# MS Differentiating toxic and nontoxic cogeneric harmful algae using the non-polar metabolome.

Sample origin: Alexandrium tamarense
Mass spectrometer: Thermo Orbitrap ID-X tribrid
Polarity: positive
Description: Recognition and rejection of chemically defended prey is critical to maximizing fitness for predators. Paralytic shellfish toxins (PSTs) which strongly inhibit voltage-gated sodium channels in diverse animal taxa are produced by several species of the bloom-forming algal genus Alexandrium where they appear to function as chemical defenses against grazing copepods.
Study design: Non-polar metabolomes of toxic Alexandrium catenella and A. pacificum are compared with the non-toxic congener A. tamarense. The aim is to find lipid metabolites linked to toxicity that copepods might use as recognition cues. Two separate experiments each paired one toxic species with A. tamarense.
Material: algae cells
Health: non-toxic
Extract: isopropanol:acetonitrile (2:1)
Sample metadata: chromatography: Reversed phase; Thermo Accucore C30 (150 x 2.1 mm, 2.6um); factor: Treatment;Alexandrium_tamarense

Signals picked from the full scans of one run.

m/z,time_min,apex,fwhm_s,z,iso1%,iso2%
1645.427,7.91,1.3e6,3,1,81,-
922.786,7.91,1.2e6,3,-,-,-
523.472,7.91,9.6e5,4,1,43,-
1700.399,7.91,7.4e5,6,1,150,83
891.666,7.91,7.1e5,5,1,38,-
859.750,7.91,5.8e5,3,1,63,-
573.488,7.91,4.3e5,3,-,-,-
801.697,7.91,3.6e5,5,-,-,-
926.781,7.91,2.7e5,3,-,-,-
1160.885,7.91,2.7e5,8,1,91,-
978.849,7.92,2.4e6,5,1,62,24
924.802,7.92,1.3e6,4,1,51,-
173.448,7.92,9.0e5,4,-,-,-
926.817,7.92,8.5e5,6,1,83,-
1643.413,7.92,7.3e5,3,1,85,-
1750.414,7.92,4.7e5,3,1,99,89
882.755,7.92,4.0e5,6,1,82,-
1512.462,7.92,3.9e5,3,1,101,-
802.701,7.92,3.5e5,3,-,-,-
840.765,7.92,3.1e5,3,-,-,-
898.767,7.92,3.1e5,8,-,-,-
951.820,7.92,2.7e5,4,-,-,-
274.274,7.92,2.6e5,7,-,-,-
1674.384,7.93,2.1e6,4,1,127,95
1719.444,7.93,2.0e6,3,1,136,99
1745.460,7.93,8.8e5,4,1,158,87
1724.400,7.93,8.6e5,4,1,140,83
1514.462,7.93,7.7e5,3,1,66,68
910.786,7.93,7.1e5,5,1,41,-
1694.432,7.93,4.2e5,3,-,-,-
1112.885,7.93,3.3e5,4,1,67,-
1486.109,7.93,2.7e5,6,1,119,92
1600.177,7.94,2.7e6,4,1,109,50
897.774,7.94,2.6e6,5,1,31,-
896.771,7.94,2.6e6,4,-,-,-
912.802,7.94,1.3e6,6,1,68,-
889.668,7.94,8.3e5,5,1,61,-
941.682,7.94,6.9e5,4,-,-,-
1677.396,7.94,5.6e5,5,1,46,-
830.723,7.94,5.2e5,4,1,65,-
780.708,7.94,2.8e5,5,-,-,-
1646.447,7.95,2.6e6,4,1,155,-
536.438,7.95,2.3e6,7,-,-,-
537.446,7.95,1.9e6,4,1,36,10
1501.216,7.95,1.6e6,4,1,93,56
848.682,7.95,4.9e5,5,-,-,-
581.436,7.95,4.5e5,3,-,-,-
1574.161,7.95,3.7e5,4,1,77,-
996.802,7.95,1.7e6,5,1,76,34
1475.200,7.95,5.1e5,4,1,89,-
372.319,7.95,4.9e5,2,-,-,-
1717.527,7.95,4.3e5,2,1,94,81
686.612,7.96,9.7e5,3,1,61,-
1771.475,7.96,5.1e5,4,1,146,-
1174.880,7.96,4.9e5,4,1,60,-
464.373,7.96,3.8e5,84,-,-,-
1776.432,7.96,2.8e5,2,1,124,-
954.849,7.97,2.8e6,7,1,65,25
766.650,7.97,2.3e6,4,1,69,19
898.786,7.97,1.3e6,7,1,64,-
806.724,7.97,5.8e5,5,-,-,-
976.833,7.97,4.7e5,4,-,-,-
1030.880,7.97,3.9e5,4,-,-,-
954.791,7.97,3.5e5,4,-,-,-
891.684,7.97,3.3e5,6,1,56,-
751.562,7.97,3.0e5,12,-,-,-
951.741,7.98,6.5e5,3,1,68,23
1016.864,7.98,4.5e5,4,1,61,-
1850.254,7.98,4.2e5,4,1,160,106
1823.508,7.98,3.9e5,3,1,133,79
962.817,7.98,3.3e5,3,1,67,-
1779.448,7.98,3.0e5,4,1,76,-
993.713,7.98,2.6e5,3,1,51,-
941.699,7.99,8.0e5,4,1,66,16
1904.165,7.99,3.1e5,5,1,74,-
1162.901,8.00,4.7e5,5,1,104,33
1778.233,8.01,5.9e5,4,1,118,73
1186.901,8.01,3.7e5,6,1,103,-
1643.087,8.02,1.4e6,5,1,144,82
413.266,8.02,1.1e6,9,1,32,-
226.952,8.02,3.1e5,11,-,-,-
902.760,8.03,4.1e5,4,1,53,-
301.141,8.03,3.9e5,10,-,-,-
1501.128,8.04,3.9e5,4,1,44,-
872.771,8.05,1.2e6,4,-,-,-
873.774,8.05,1.1e6,4,1,36,8
865.668,8.05,5.7e5,3,1,56,-
1887.167,8.05,5.3e5,5,1,135,104
858.755,8.05,4.3e5,7,1,54,-
1702.415,8.05,4.0e5,4,1,98,70
1676.399,8.05,3.9e5,3,1,122,89
1671.444,8.05,3.5e5,4,1,106,73
900.802,8.05,3.1e5,3,1,72,-
1697.460,8.05,2.7e5,4,1,103,62
972.802,8.06,1.2e6,4,1,73,19
1022.817,8.06,6.0e5,4,1,71,25
856.739,8.06,4.0e5,4,1,70,-
1138.901,8.06,3.3e5,9,-,-,-
886.786,8.06,3.1e5,4,1,68,-
1150.880,8.07,2.2e6,4,1,83,38
908.770,8.07,5.9e5,5,1,53,-
1205.851,8.07,5.7e5,4,1,87,52
964.833,8.07,5.4e5,4,1,61,-
1188.916,8.07,4.6e5,8,-,-,-
906.791,8.07,3.4e5,3,1,50,-
1720.466,8.07,1.3e6,4,-,-,-
956.807,8.07,8.8e5,4,1,63,26
899.710,8.07,6.5e5,4,1,80,-
978.848,8.07,5.0e5,4,1,54,-
1747.476,8.07,3.9e5,5,1,110,-
1500.124,8.07,3.4e5,5,-,-,-
947.789,8.08,2.4e6,4,1,32,8
1721.467,8.08,2.4e6,4,1,107,105
832.739,8.08,1.5e6,4,1,55,18
1627.387,8.08,6.3e5,3,1,41,-
951.741,8.08,4.8e5,4,-,-,-
1626.384,8.08,3.4e5,4,-,-,-
1139.904,8.08,2.9e5,9,-,-,-
1621.429,8.08,2.9e5,4,1,99,-
1600.369,8.08,2.6e5,3,1,77,-
822.755,8.09,2.1e6,3,1,65,13
882.755,8.09,1.1e6,5,1,61,20
850.786,8.09,4.8e5,3,1,51,-
1571.413,8.09,4.5e5,3,1,130,73
1189.920,8.09,4.1e5,8,-,-,-
821.734,8.09,3.5e5,2,-,-,-
797.733,8.10,1.2e6,4,-,-,-
996.802,8.10,1.0e6,4,1,68,-
1550.353,8.10,9.0e5,3,1,105,55
1545.397,8.10,7.1e5,3,1,117,56
1576.368,8.10,5.7e5,3,1,127,59
815.653,8.10,4.2e5,4,1,40,-
1524.338,8.10,4.1e5,2,1,91,65
1519.382,8.10,3.7e5,3,1,96,-
789.637,8.10,2.8e5,3,1,68,-
923.790,8.11,8.8e5,6,-,-,-
523.472,8.11,3.8e5,5,1,36,-
495.441,8.11,2.9e5,6,-,-,-
764.575,8.11,2.8e5,12,-,-,-
1456.257,8.12,8.8e5,3,1,102,59
1482.273,8.12,8.1e5,3,1,129,50
1477.317,8.13,1.2e6,4,1,102,54
1451.302,8.14,1.2e6,4,1,116,58
1508.288,8.15,2.4e6,5,-,-,-
742.674,8.15,1.6e6,6,1,63,-
1091.907,8.15,1.1e6,5,1,35,-
173.448,8.15,7.6e5,7,-,-,-
722.560,8.15,3.8e5,7,-,-,-
1404.150,8.15,3.3e5,5,-,-,-
1529.348,8.16,1.1e6,3,1,81,50
849.773,8.16,7.5e5,2,-,-,-
742.657,8.16,7.0e5,3,-,-,-
773.571,8.16,4.7e5,4,1,55,-
413.308,8.16,4.4e5,3,-,-,-
1553.348,8.16,3.6e5,3,-,-,-
893.682,8.16,3.3e5,4,-,-,-
798.737,8.16,2.8e5,5,-,-,-
825.694,8.17,2.5e6,7,-,-,-
741.654,8.17,8.0e5,4,-,-,-
173.449,8.17,7.6e5,6,-,-,-
1132.927,8.17,3.0e5,4,-,-,-
1489.084,8.17,2.8e5,5,1,73,-
1509.291,8.18,2.1e6,5,1,62,-
726.643,8.18,1.4e6,4,1,42,91
1090.904,8.18,1.1e6,4,-,-,-
1074.848,8.18,9.0e5,3,1,96,-
714.643,8.18,5.6e5,6,1,51,-
1405.154,8.18,3.7e5,6,-,-,-
361.222,8.18,3.7e5,4,-,-,-
1731.427,8.18,3.4e5,3,1,126,-
1118.911,8.18,3.3e5,5,-,-,-
1581.371,8.18,2.6e5,4,-,-,-
773.716,8.18,1.4e6,6,-,-,-
848.771,8.18,9.2e5,6,-,-,-
1095.860,8.18,7.2e5,7,1,87,32
1119.915,8.18,5.7e5,2,-,-,-
1623.444,8.18,3.7e5,7,1,128,-
1661.500,8.18,3.7e5,2,1,109,-
1554.352,8.18,3.3e5,4,1,130,94
826.698,8.19,1.5e6,6,1,32,-
721.557,8.19,9.7e5,7,-,-,-
1053.788,8.19,4.2e5,6,1,69,-
774.708,8.20,2.9e5,7,-,-,-
1202.912,8.20,2.8e5,3,-,-,-
1584.097,8.21,5.2e5,2,1,88,81
858.755,8.21,2.6e5,3,-,-,-
1794.485,8.22,1.1e6,4,1,157,-
413.266,8.22,7.1e5,4,1,31,-
1560.319,8.22,3.5e5,2,1,138,-
301.141,8.22,3.5e5,3,-,-,-
1824.495,8.22,3.2e5,4,1,148,77
1214.932,8.22,2.8e5,2,-,-,-
1534.304,8.23,8.0e5,3,1,101,50
959.746,8.23,3.3e5,2,1,52,-
1190.932,8.23,3.0e5,8,1,110,-
972.802,8.23,2.8e5,4,-,-,-
877.726,8.24,2.4e6,3,1,65,23
904.775,8.24,7.0e5,5,1,83,-
1088.885,8.24,3.5e5,9,-,-,-
956.864,8.25,2.7e6,4,1,69,-
1100.864,8.25,2.2e6,4,1,73,38
875.780,8.25,8.8e5,4,-,-,-
951.821,8.25,8.2e5,7,-,-,-
867.684,8.25,7.3e5,7,1,61,-
1646.278,8.25,5.9e5,4,1,99,80
927.741,8.26,2.7e6,7,1,78,28
900.802,8.26,1.0e6,4,1,69,-
919.698,8.26,5.3e5,6,1,75,-
1140.916,8.26,4.3e5,8,1,100,-
1755.521,8.26,3.9e5,3,-,-,-
928.833,8.26,3.5e5,6,-,-,-
1751.507,8.27,2.3e6,4,1,141,101
902.817,8.27,1.4e6,5,1,72,26
1680.431,8.27,1.3e6,4,1,153,80
1701.491,8.27,1.0e6,4,1,121,97
573.488,8.27,7.0e5,3,1,35,-
808.739,8.27,4.7e5,8,1,72,-
1706.447,8.27,4.4e5,5,1,111,96
943.715,8.27,2.7e5,7,-,-,-
1801.523,8.28,1.6e6,4,1,152,99
950.817,8.28,1.4e6,6,-,-,-
952.833,8.28,1.2e6,5,1,68,-
1756.462,8.28,8.4e5,4,1,124,84
173.448,8.28,8.3e5,4,-,-,-
888.802,8.28,7.3e5,6,1,55,-
958.871,8.28,7.3e5,4,-,-,-
1827.538,8.28,4.6e5,3,1,86,56
887.782,8.28,4.6e5,3,1,59,-
978.849,8.28,3.9e5,4,-,-,-
964.833,8.28,3.2e5,3,-,-,-
1730.447,8.29,2.3e6,4,1,102,78
938.817,8.29,8.2e5,4,-,-,-
551.503,8.29,7.3e5,4,1,40,-
1806.478,8.29,6.4e5,3,1,103,71
782.724,8.29,3.0e5,4,-,-,-
1780.462,8.29,1.0e6,4,1,150,91
969.713,8.29,6.7e5,4,1,47,-
918.703,8.29,5.0e5,6,-,-,-
910.786,8.29,4.0e5,6,-,-,-
920.846,8.29,3.1e5,4,-,-,-
925.805,8.30,2.3e6,5,1,39,-
871.758,8.30,8.5e5,5,-,-,-
924.802,8.31,2.0e6,3,-,-,-
1152.895,8.31,1.1e6,4,1,75,34
939.820,8.31,5.4e5,5,-,-,-
1598.113,8.31,3.5e5,3,1,85,-
1050.848,8.31,3.5e5,3,1,68,-
1216.948,8.31,2.6e5,8,1,83,-
917.700,8.32,8.3e5,7,-,-,-
1736.517,8.32,3.4e5,3,1,122,84
834.755,8.34,5.3e5,6,1,49,-
1192.947,8.34,3.6e5,8,1,83,-
974.817,8.35,1.9e6,4,1,67,21
1868.503,8.36,5.8e5,4,1,178,-
979.773,8.36,3.4e5,4,1,88,-
998.817,8.36,3.1e5,4,1,58,-
953.757,8.37,1.7e6,4,1,64,21
1018.880,8.37,8.4e5,4,1,71,33
1032.896,8.37,5.7e5,4,1,84,29
414.270,8.38,5.5e5,8,-,-,-
1142.932,8.38,2.9e5,6,1,99,37
393.298,8.41,4.0e5,8,-,-,-
924.802,8.41,2.1e6,4,1,56,19
1005.788,8.41,5.0e5,4,1,61,24
968.864,8.41,4.5e5,4,1,80,25
929.757,8.41,4.1e5,4,1,75,31
982.880,8.41,3.9e5,4,1,74,26
732.600,8.41,3.8e5,4,1,34,9
994.880,8.41,2.7e5,3,1,71,25
1000.833,8.42,2.0e6,4,1,77,26
877.726,8.42,9.1e5,4,1,58,-
903.741,8.42,8.3e5,4,1,68,20
942.849,8.42,5.9e5,4,1,66,-
956.864,8.42,4.1e5,3,1,71,-
808.697,8.44,4.3e5,4,1,66,-
1217.987,8.46,4.8e5,6,1,91,36
859.715,8.46,4.7e5,4,1,40,-
1632.431,8.47,2.4e6,4,1,138,67
974.817,8.47,7.5e5,5,1,93,34
910.786,8.47,4.0e5,4,-,-,-
860.770,8.47,3.9e5,7,1,51,22
173.448,8.47,3.0e5,3,-,-,-
854.760,8.48,2.1e6,5,1,53,21
1606.415,8.48,1.6e6,4,1,89,52
878.817,8.48,1.1e6,4,1,50,-
843.684,8.48,7.1e5,6,1,60,22
1090.901,8.48,5.9e5,10,-,-,-
864.801,8.48,5.9e5,4,1,67,-
895.697,8.48,5.7e5,4,1,45,-
549.488,8.48,3.6e5,3,1,38,-
880.833,8.49,2.7e6,4,1,69,18
1601.460,8.49,1.8e6,4,1,121,63
523.472,8.49,7.0e5,4,1,29,-
1140.916,8.49,4.5e5,8,1,95,-
577.519,8.49,3.4e5,4,1,35,-
1025.836,8.49,2.9e5,4,1,42,-
1575.444,8.49,2.8e5,4,1,101,56
963.685,8.49,2.7e5,4,1,47,-
1942.522,8.50,5.2e5,4,1,190,-
1612.129,8.50,3.9e5,4,1,135,89
173.449,8.50,3.1e5,7,-,-,-
1586.114,8.50,2.8e5,3,1,86,87
916.796,8.51,1.4e6,4,1,66,19
1280.958,8.51,3.6e5,3,1,86,36
1653.491,8.52,6.8e5,6,1,126,86
1658.446,8.52,5.6e5,6,1,135,68
1091.904,8.52,4.7e5,10,-,-,-
944.864,8.53,2.1e6,4,1,61,22
958.880,8.53,1.7e6,4,1,62,23
890.817,8.53,3.4e5,5,1,80,-
906.791,8.53,3.3e5,4,1,78,-
879.741,8.54,2.3e6,6,1,63,20
972.801,8.54,1.8e6,4,1,71,-
1679.507,8.54,8.4e5,4,1,100,67
1684.462,8.54,7.1e5,4,1,104,72
902.817,8.54,6.5e5,5,1,54,-
904.833,8.54,5.5e5,4,1,63,-
1093.920,8.54,5.0e5,7,1,37,12
901.797,8.54,3.4e5,4,1,54,-
1705.522,8.54,3.1e5,4,1,126,96
575.503,8.54,2.9e5,2,1,25,-
1244.003,8.54,2.7e5,5,1,93,-
869.700,8.55,7.0e5,5,1,46,-
1710.477,8.55,2.8e5,4,1,103,82
1116.916,8.56,3.7e5,12,1,81,-
1142.932,8.58,5.8e5,7,1,94,30
1092.916,8.58,5.7e5,8,-,-,-
728.659,8.59,1.0e6,4,1,41,14
1626.145,8.59,7.3e5,4,1,113,83
733.614,8.59,2.9e5,4,1,56,-
1600.129,8.60,2.7e5,4,1,100,78
1154.911,8.61,7.5e5,4,1,88,29
1133.851,8.62,1.0e6,4,1,86,34
830.760,8.62,3.0e5,4,1,73,18
1212.989,8.62,2.8e5,4,1,104,47
1198.974,8.63,3.7e5,4,1,87,41
900.802,8.64,4.0e5,6,1,51,-
902.817,8.66,9.2e5,5,1,72,21
884.807,8.66,3.9e5,4,1,60,22
895.715,8.66,3.7e5,5,1,57,19
1078.895,8.66,2.8e5,4,1,78,-
950.817,8.67,2.3e6,4,1,59,26
955.773,8.67,4.2e5,4,1,67,25
901.797,8.67,3.4e5,5,1,56,24
1008.895,8.68,2.0e6,5,1,76,29
974.817,8.68,1.2e6,4,1,62,25
836.770,8.68,6.0e5,6,1,72,-
994.880,8.69,2.6e6,5,1,71,24
945.731,8.69,4.2e5,4,1,67,28
898.786,8.69,3.3e5,5,-,-,-
899.789,8.69,3.2e5,4,-,-,-
810.755,8.70,3.4e5,4,1,51,16
1007.804,8.75,5.3e5,4,1,76,26
1072.927,8.75,3.6e5,4,1,59,32
981.788,8.76,2.0e6,4,1,67,26
1046.911,8.76,1.2e6,4,1,77,31
1060.927,8.76,9.4e5,4,1,79,27
1144.948,8.77,5.3e5,12,1,92,-
1070.932,8.77,3.5e5,4,1,72,24
1118.932,8.78,7.3e5,11,-,-,-
1120.947,8.78,3.8e5,4,-,-,-
369.352,8.79,1.3e6,4,1,31,5
1416.159,8.79,1.1e6,4,1,106,61
719.574,8.79,1.0e6,4,1,56,16
226.951,8.79,4.7e5,35,-,-,-
1195.967,8.79,2.8e5,12,-,-,-
1094.932,8.80,3.5e5,11,1,81,-
926.817,8.83,3.8e5,4,1,67,17
900.802,8.84,8.8e5,4,1,62,-
1552.326,8.85,2.7e5,3,1,119,81
1123.888,8.85,2.7e5,14,1,83,-
947.883,8.86,8.3e5,6,1,36,-
1194.963,8.86,3.7e5,12,-,-,-
1168.948,8.87,9.2e5,10,-,-,-
1119.936,8.87,6.2e5,11,-,-,-
904.833,8.87,4.2e5,4,1,61,-
883.764,8.87,3.1e5,6,-,-,-
1173.903,8.87,2.7e5,9,1,89,-
892.833,8.88,5.4e5,4,1,63,-
1709.554,8.88,4.6e5,3,1,115,101
962.902,8.88,3.5e5,4,-,-,-
1714.509,8.88,2.6e5,3,1,111,70
1683.538,8.89,2.2e6,3,1,120,71
1688.493,8.89,1.4e6,3,1,106,72
906.849,8.89,9.4e5,4,1,51,-
952.869,8.89,5.3e5,5,1,55,32
923.729,8.89,5.2e5,5,1,59,-
577.519,8.89,4.4e5,5,1,41,-
551.503,8.89,3.8e5,4,1,36,-
966.885,8.89,3.6e5,5,1,69,41
908.807,8.89,2.8e5,5,-,-,-
887.746,8.89,1.2e6,5,1,52,18
1169.951,8.89,8.4e5,10,-,-,-
832.776,8.89,8.2e5,4,1,48,15
871.715,8.89,7.6e5,5,1,68,-
1657.522,8.89,5.7e5,3,1,99,52
1246.018,8.89,3.7e5,6,1,108,42
894.849,8.90,1.6e6,5,1,62,20
829.726,8.91,1.4e6,4,1,59,14
908.864,8.91,1.1e6,5,1,65,28
